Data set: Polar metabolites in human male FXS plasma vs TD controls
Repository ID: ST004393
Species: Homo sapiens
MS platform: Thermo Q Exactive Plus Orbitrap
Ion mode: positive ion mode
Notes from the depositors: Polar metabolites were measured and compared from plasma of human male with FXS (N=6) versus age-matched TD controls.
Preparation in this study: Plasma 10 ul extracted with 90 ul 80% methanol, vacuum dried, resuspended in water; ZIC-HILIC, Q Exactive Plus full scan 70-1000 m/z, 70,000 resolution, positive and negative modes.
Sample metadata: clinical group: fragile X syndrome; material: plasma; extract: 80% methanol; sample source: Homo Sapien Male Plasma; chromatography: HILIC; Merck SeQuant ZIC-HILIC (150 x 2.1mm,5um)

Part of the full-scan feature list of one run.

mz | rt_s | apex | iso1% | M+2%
213.159 | 386 | 9.3e4 | - | -
197.092 | 386 | 8.6e4 | - | -
313.176 | 386 | 8.3e4 | - | -
209.128 | 386 | 7.6e4 | - | -
196.097 | 386 | 7.5e4 | - | -
108.045 | 386 | 7.2e4 | - | -
150.058 | 386 | 7.0e4 | - | -
119.084 | 387 | 3.2e5 | - | -
786.599 | 387 | 2.0e5 | 50 | -
760.583 | 387 | 1.7e5 | - | -
214.099 | 387 | 1.7e5 | - | -
298.161 | 387 | 1.7e5 | - | -
73.078 | 387 | 1.6e5 | - | -
222.108 | 387 | 1.5e5 | - | -
703.574 | 387 | 1.0e5 | - | -
183.079 | 387 | 8.2e4 | - | -
196.064 | 389 | 2.2e5 | - | -
374.213 | 389 | 1.3e5 | - | -
320.143 | 389 | 1.1e5 | - | -
301.111 | 389 | 1.0e5 | - | -
200.058 | 389 | 9.7e4 | - | -
175.108 | 389 | 9.6e4 | - | -
336.120 | 389 | 8.3e4 | - | -
212.087 | 389 | 8.1e4 | - | -
71.061 | 389 | 6.9e4 | - | -
207.124 | 389 | 5.8e4 | - | -
118.090 | 390 | 4.9e5 | - | -
160.133 | 390 | 4.5e5 | - | -
147.047 | 390 | 2.3e5 | - | -
133.097 | 390 | 2.0e5 | - | -
249.144 | 390 | 1.9e5 | - | -
192.113 | 390 | 1.7e5 | - | -
118.073 | 390 | 1.7e5 | - | -
118.098 | 390 | 1.6e5 | - | -
164.074 | 390 | 1.6e5 | - | -
222.116 | 390 | 1.5e5 | - | -
226.107 | 390 | 1.3e5 | - | -
212.084 | 390 | 1.1e5 | - | -
190.050 | 390 | 1.0e5 | - | -
118.128 | 390 | 9.6e4 | - | -
196.108 | 390 | 7.7e4 | - | -
222.123 | 390 | 7.4e4 | - | -
356.002 | 390 | 7.0e4 | - | -
177.087 | 390 | 7.0e4 | - | -
365.206 | 390 | 6.9e4 | - | -
133.133 | 390 | 6.7e4 | - | -
157.045 | 390 | 6.5e4 | - | -
183.160 | 390 | 6.1e4 | - | -
102.092 | 391 | 4.0e5 | - | -
142.097 | 391 | 2.8e5 | - | -
160.108 | 391 | 2.3e5 | - | -
201.123 | 391 | 2.2e5 | - | -
82.066 | 391 | 2.2e5 | - | -
183.113 | 391 | 1.8e5 | - | -
132.149 | 391 | 1.7e5 | - | -
193.097 | 391 | 1.5e5 | - | -
153.066 | 391 | 1.4e5 | - | -
155.154 | 391 | 1.3e5 | - | -
147.076 | 391 | 1.3e5 | - | -
496.339 | 391 | 1.0e5 | - | -
163.086 | 391 | 1.0e5 | - | -
616.177 | 391 | 9.6e4 | - | -
180.088 | 391 | 9.3e4 | - | -
172.144 | 391 | 8.5e4 | - | -
114.078 | 391 | 8.4e4 | - | -
204.179 | 391 | 8.1e4 | - | -
234.123 | 391 | 8.0e4 | - | -
381.078 | 391 | 7.2e4 | - | -
103.123 | 391 | 7.1e4 | - | -
117.066 | 391 | 6.3e4 | - | -
246.094 | 391 | 6.2e4 | - | -
152.057 | 391 | 5.5e4 | - | -
99.092 | 393 | 2.3e5 | - | -
316.189 | 393 | 1.3e5 | - | -
365.105 | 393 | 1.0e5 | - | -
124.041 | 393 | 9.5e4 | - | -
212.139 | 394 | 1.8e5 | - | -
164.118 | 394 | 1.2e5 | - | -
118.134 | 394 | 1.0e5 | - | -
215.139 | 394 | 6.9e4 | - | -
215.094 | 394 | 6.6e4 | - | -
208.108 | 396 | 9.5e4 | - | -
160.034 | 397 | 3.9e5 | - | -
116.081 | 397 | 2.2e5 | - | -
212.105 | 397 | 1.0e5 | - | -
116.059 | 399 | 3.7e5 | - | -
156.102 | 399 | 1.5e5 | - | -
119.086 | 399 | 1.0e5 | - | -
194.048 | 400 | 4.0e5 | - | -
146.117 | 400 | 2.8e5 | - | -
116.062 | 400 | 2.4e5 | - | -
151.086 | 400 | 1.7e5 | - | -
137.059 | 400 | 1.6e5 | - | -
245.149 | 400 | 1.3e5 | - | -
191.102 | 400 | 1.2e5 | - | -
88.095 | 400 | 8.5e4 | - | -
161.096 | 400 | 5.5e4 | - | -
283.132 | 401 | 2.4e5 | - | -
79.042 | 401 | 2.3e5 | - | -
180.102 | 401 | 2.2e5 | - | -
120.084 | 401 | 1.9e5 | - | -
146.092 | 401 | 1.8e5 | - | -
368.166 | 401 | 1.5e5 | - | -
384.143 | 401 | 1.2e5 | - | -
148.087 | 401 | 1.1e5 | - | -
292.186 | 401 | 8.4e4 | - | -
112.039 | 401 | 6.8e4 | - | -
188.092 | 401 | 6.3e4 | - | -
202.108 | 401 | 5.7e4 | - | -
208.144 | 403 | 2.8e5 | - | -
327.158 | 403 | 2.0e5 | - | -
311.021 | 403 | 1.4e5 | - | -
209.149 | 403 | 1.0e5 | - | -
150.091 | 403 | 9.4e4 | - | -
72.045 | 403 | 7.9e4 | - | -
546.487 | 403 | 7.5e4 | - | -
98.060 | 404 | 2.1e5 | - | -
71.063 | 404 | 1.8e5 | - | -
136.021 | 404 | 1.6e5 | - | -
189.160 | 404 | 1.3e5 | - | -
148.116 | 404 | 1.2e5 | - | -
144.138 | 404 | 1.2e5 | - | -
183.079 | 404 | 1.1e5 | - | -
170.099 | 404 | 1.1e5 | - | -
138.091 | 404 | 9.5e4 | - | -
452.880 | 404 | 8.4e4 | - | -
116.079 | 406 | 3.4e5 | - | -
116.110 | 406 | 2.9e5 | - | -
211.105 | 406 | 2.4e5 | - | -
235.080 | 406 | 2.0e5 | - | -
225.144 | 406 | 1.7e5 | - | -
268.186 | 406 | 1.6e5 | - | -
239.160 | 406 | 1.4e5 | - | -
434.176 | 406 | 1.1e5 | - | -
158.092 | 406 | 9.2e4 | - | -
335.091 | 406 | 9.0e4 | - | -
202.155 | 406 | 8.9e4 | - | -
183.160 | 406 | 7.4e4 | - | -
116.083 | 407 | 3.6e5 | - | -
116.056 | 407 | 2.1e5 | - | -
171.075 | 407 | 1.6e5 | - | -
294.202 | 407 | 1.6e5 | - | -
116.088 | 407 | 1.2e5 | - | -
138.055 | 407 | 1.1e5 | - | -
135.091 | 407 | 8.1e4 | - | -
437.132 | 407 | 7.8e4 | - | -
759.572 | 407 | 7.4e4 | - | -
107.049 | 407 | 6.2e4 | - | -
139.106 | 408 | 4.2e5 | - | -
95.049 | 408 | 3.6e5 | - | -
118.065 | 408 | 3.2e5 | - | -
121.065 | 408 | 2.9e5 | - | -
231.134 | 408 | 2.1e5 | - | -
118.082 | 408 | 2.1e5 | - | -
198.112 | 408 | 1.8e5 | - | -
230.150 | 408 | 1.8e5 | - | -
180.113 | 408 | 1.6e5 | - | -
175.144 | 408 | 1.5e5 | - | -
152.070 | 408 | 1.5e5 | - | -
96.068 | 408 | 1.3e5 | - | -
128.090 | 408 | 1.2e5 | - | -
190.123 | 408 | 1.1e5 | - | -
200.139 | 408 | 1.1e5 | - | -
201.087 | 408 | 1.1e5 | - | -
184.144 | 408 | 1.0e5 | - | -
164.070 | 408 | 7.5e4 | - | -
160.062 | 408 | 5.8e4 | - | -
114.103 | 410 | 4.3e5 | - | -
255.155 | 410 | 2.4e5 | - | -
273.108 | 410 | 1.6e5 | - | -
152.082 | 410 | 1.1e5 | - | -
428.275 | 410 | 1.1e5 | - | -
142.050 | 410 | 9.0e4 | - | -
161.128 | 410 | 8.1e4 | - | -
222.116 | 410 | 8.1e4 | - | -
219.134 | 411 | 2.1e5 | - | -
199.108 | 411 | 1.5e5 | - | -
210.124 | 411 | 1.3e5 | - | -
302.159 | 411 | 1.2e5 | - | -
126.091 | 411 | 1.2e5 | - | -
280.186 | 411 | 1.2e5 | - | -
185.128 | 411 | 1.1e5 | - | -
277.061 | 411 | 1.1e5 | - | -
216.084 | 411 | 9.3e4 | - | -
192.138 | 411 | 8.6e4 | - | -
175.086 | 411 | 7.1e4 | - | -
131.082 | 411 | 7.0e4 | - | -
161.071 | 411 | 6.8e4 | - | -
87.056 | 411 | 6.1e4 | - | -
127.050 | 411 | 5.5e4 | - | -
239.248 | 411 | 5.5e4 | - | -
89.079 | 413 | 4.5e5 | - | -
290.159 | 413 | 3.2e5 | - | -
162.076 | 413 | 2.9e5 | - | -
146.165 | 413 | 2.0e5 | - | -
210.196 | 413 | 2.0e5 | - | -
187.144 | 413 | 1.6e5 | - | -
101.071 | 413 | 1.2e5 | - | -
143.118 | 413 | 1.1e5 | - | -
234.123 | 413 | 9.4e4 | - | -
132.066 | 413 | 8.5e4 | - | -
96.064 | 413 | 7.3e4 | - | -
239.149 | 413 | 6.5e4 | - | -
209.128 | 413 | 6.3e4 | - | -
208.096 | 413 | 6.0e4 | - | -
128.118 | 414 | 4.1e5 | - | -
222.112 | 414 | 1.5e5 | - | -
118.091 | 414 | 1.3e5 | - | -
284.197 | 414 | 1.1e5 | - | -
130.098 | 414 | 7.5e4 | - | -
97.992 | 416 | 3.4e5 | - | -
141.051 | 416 | 1.4e5 | - | -
276.144 | 416 | 1.3e5 | - | -
279.101 | 416 | 1.1e5 | - | -
111.044 | 416 | 9.4e4 | - | -
167.093 | 416 | 6.4e4 | - | -
271.077 | 417 | 1.3e5 | - | -
161.092 | 417 | 1.2e5 | - | -
212.212 | 417 | 6.7e4 | - | -
206.045 | 417 | 5.3e4 | - | -
151.097 | 418 | 9.2e4 | - | -
74.061 | 420 | 2.5e5 | - | -
130.050 | 420 | 1.7e5 | - | -
142.123 | 420 | 8.2e4 | - | -
106.106 | 421 | 4.2e5 | - | -
178.134 | 421 | 1.8e5 | - | -
125.038 | 421 | 1.6e5 | - | -
264.191 | 421 | 1.3e5 | - | -
194.129 | 423 | 3.0e5 | - | -
167.154 | 423 | 2.5e5 | - | -
142.097 | 423 | 2.1e5 | - | -
200.068 | 424 | 4.7e5 | - | -
130.123 | 424 | 3.2e5 | - | -
153.102 | 424 | 2.1e5 | - | -
149.128 | 424 | 2.0e5 | - | -
120.102 | 424 | 1.8e5 | - | -
181.097 | 424 | 1.7e5 | - | -
106.099 | 424 | 1.4e5 | - | -
164.067 | 426 | 2.3e5 | - | -
143.154 | 426 | 2.2e5 | - | -
71.061 | 426 | 7.8e4 | - | -
156.077 | 427 | 3.9e5 | - | -
85.029 | 427 | 3.9e5 | - | -
144.065 | 427 | 3.1e5 | - | -
323.217 | 427 | 2.4e5 | - | -
161.113 | 427 | 1.5e5 | - | -
193.133 | 427 | 1.3e5 | - | -
140.070 | 427 | 1.3e5 | - | -
130.106 | 427 | 1.0e5 | - | -
273.058 | 428 | 1.8e5 | - | -
400.059 | 430 | 1.6e5 | - | -
162.044 | 431 | 3.8e5 | - | -
235.129 | 431 | 2.3e5 | - | -
416.037 | 431 | 2.1e5 | - | -
279.191 | 431 | 1.5e5 | - | -
87.044 | 431 | 1.0e5 | - | -
169.035 | 433 | 4.4e5 | - | -
173.092 | 433 | 4.1e5 | - | -
112.076 | 433 | 2.7e5 | - | -
289.035 | 433 | 1.3e5 | - | -
178.107 | 434 | 3.1e5 | - | -
147.022 | 434 | 2.3e5 | - | -
206.024 | 434 | 1.8e5 | - | -
247.128 | 436 | 2.7e5 | - | -
428.275 | 436 | 1.8e5 | - | -
149.026 | 436 | 1.5e5 | - | -
89.072 | 436 | 7.5e4 | - | -
126.091 | 436 | 7.1e4 | - | -
156.102 | 437 | 1.8e5 | - | -
292.010 | 437 | 1.3e5 | - | -
126.066 | 437 | 7.4e4 | - | -
137.107 | 437 | 5.5e4 | - | -
339.373 | 437 | 5.5e4 | - | -
150.077 | 438 | 1.9e5 | - | -
175.144 | 438 | 1.8e5 | - | -
416.373 | 438 | 1.7e5 | - | -
301.139 | 438 | 1.4e5 | - | -
187.144 | 438 | 1.2e5 | - | -
213.159 | 438 | 9.9e4 | - | -
94.065 | 438 | 8.8e4 | - | -
284.196 | 440 | 2.0e5 | - | -
118.082 | 440 | 1.4e5 | - | -
316.190 | 440 | 1.1e5 | - | -
339.263 | 440 | 9.4e4 | - | -
150.112 | 440 | 8.5e4 | - | -
114.078 | 440 | 6.9e4 | - | -
146.129 | 440 | 6.0e4 | - | -
205.097 | 440 | 5.8e4 | - | -
118.091 | 441 | 1.6e5 | - | -
99.056 | 441 | 1.3e5 | - | -
199.108 | 441 | 1.3e5 | - | -
192.086 | 441 | 1.2e5 | - | -
146.165 | 441 | 1.1e5 | - | -
124.897 | 441 | 1.0e5 | - | -
173.128 | 441 | 9.0e4 | - | -
277.061 | 441 | 7.7e4 | - | -
82.066 | 441 | 7.5e4 | - | -
116.090 | 441 | 6.1e4 | - | -
160.181 | 441 | 5.9e4 | - | -
136.067 | 441 | 5.2e4 | - | -
101.108 | 443 | 2.4e5 | - | -
152.070 | 443 | 1.3e5 | - | -
248.233 | 443 | 8.3e4 | - | -
89.108 | 443 | 8.3e4 | - | -
210.112 | 443 | 8.0e4 | - | -
250.987 | 443 | 7.2e4 | - | -
365.206 | 443 | 6.8e4 | - | -
87.056 | 443 | 6.8e4 | - | -
126.895 | 443 | 6.3e4 | - | -
245.113 | 443 | 6.1e4 | - | -
220.101 | 443 | 5.9e4 | - | -
161.071 | 443 | 5.2e4 | - | -
194.084 | 444 | 4.9e5 | - | -
127.050 | 444 | 3.2e5 | - | -
118.082 | 444 | 1.4e5 | - | -
185.056 | 444 | 1.4e5 | - | -
203.102 | 444 | 1.0e5 | - | -
300.165 | 444 | 7.5e4 | - | -
115.050 | 444 | 6.8e4 | - | -
153.122 | 444 | 5.4e4 | - | -
206.128 | 444 | 5.1e4 | - | -
239.106 | 446 | 4.3e5 | - | -
213.094 | 446 | 1.9e5 | - | -
141.066 | 446 | 1.5e5 | - | -
161.165 | 446 | 1.5e5 | - | -
167.081 | 446 | 1.5e5 | - | -
215.094 | 446 | 1.4e5 | - | -
140.082 | 446 | 1.2e5 | - | -
239.248 | 446 | 7.2e4 | - | -
142.123 | 446 | 5.8e4 | - | -
177.123 | 446 | 5.7e4 | - | -
209.128 | 446 | 5.3e4 | - | -
160.076 | 446 | 4.7e4 | - | -
160.060 | 447 | 9.9e4 | - | -
313.175 | 447 | 8.2e4 | - | -
194.010 | 447 | 5.8e4 | - | -
419.176 | 447 | 5.5e4 | - | -
164.091 | 448 | 1.5e5 | - | -
212.081 | 448 | 1.1e5 | - | -
284.133 | 448 | 1.0e5 | - | -
259.050 | 448 | 7.7e4 | - | -
212.111 | 448 | 5.3e4 | - | -
446.053 | 450 | 2.2e5 | - | -
499.057 | 450 | 1.8e5 | - | -
222.116 | 450 | 1.4e5 | - | -
204.086 | 450 | 1.3e5 | - | -
503.051 | 450 | 9.1e4 | - | -
188.071 | 450 | 6.6e4 | - | -
217.118 | 450 | 5.7e4 | - | -
338.050 | 451 | 2.7e5 | - | -
198.010 | 451 | 2.5e5 | - | -
711.069 | 451 | 2.5e5 | - | -
713.066 | 451 | 2.4e5 | - | -
715.063 | 451 | 2.2e5 | - | -
340.047 | 451 | 2.0e5 | - | -
444.056 | 451 | 1.7e5 | - | -
177.043 | 451 | 1.7e5 | - | -
709.072 | 451 | 1.6e5 | - | -
448.050 | 451 | 1.6e5 | - | -
179.040 | 451 | 1.6e5 | - | -
285.047 | 451 | 1.6e5 | - | -
497.059 | 451 | 1.5e5 | - | -
717.060 | 451 | 1.3e5 | - | -
336.053 | 451 | 1.3e5 | - | -
342.044 | 451 | 1.3e5 | - | -
501.053 | 451 | 1.2e5 | - | -
200.007 | 451 | 1.1e5 | - | -
393.050 | 451 | 8.8e4 | - | -
442.059 | 451 | 8.5e4 | - | -
287.044 | 451 | 8.2e4 | - | -
283.049 | 451 | 7.2e4 | - | -
188.092 | 451 | 6.7e4 | - | -
450.047 | 451 | 6.2e4 | - | -
152.983 | 451 | 4.8e4 | - | -
156.984 | 453 | 3.4e5 | - | -
212.084 | 453 | 2.6e5 | - | -
153.066 | 453 | 1.6e5 | - | -
158.981 | 453 | 1.4e5 | - | -
129.055 | 453 | 9.9e4 | - | -
226.071 | 453 | 9.2e4 | - | -
157.061 | 453 | 5.6e4 | - | -
115.958 | 453 | 5.2e4 | - | -
222.097 | 453 | 4.9e4 | - | -
189.123 | 454 | 4.3e5 | - | -
137.046 | 454 | 2.9e5 | - | -
147.076 | 454 | 1.1e5 | - | -
122.086 | 454 | 6.2e4 | - | -
275.135 | 454 | 5.5e4 | - | -
174.994 | 454 | 4.9e4 | - | -
239.139 | 456 | 4.6e5 | 15 | -
248.113 | 456 | 3.0e5 | - | -
234.108 | 456 | 2.8e5 | - | -
274.091 | 456 | 2.5e5 | - | -
282.118 | 456 | 1.9e5 | - | -
176.128 | 456 | 1.1e5 | - | -
152.057 | 456 | 9.9e4 | - | -
212.109 | 456 | 9.6e4 | - | -
151.061 | 456 | 9.0e4 | - | -
279.118 | 456 | 6.8e4 | - | -
270.148 | 456 | 4.7e4 | - | -
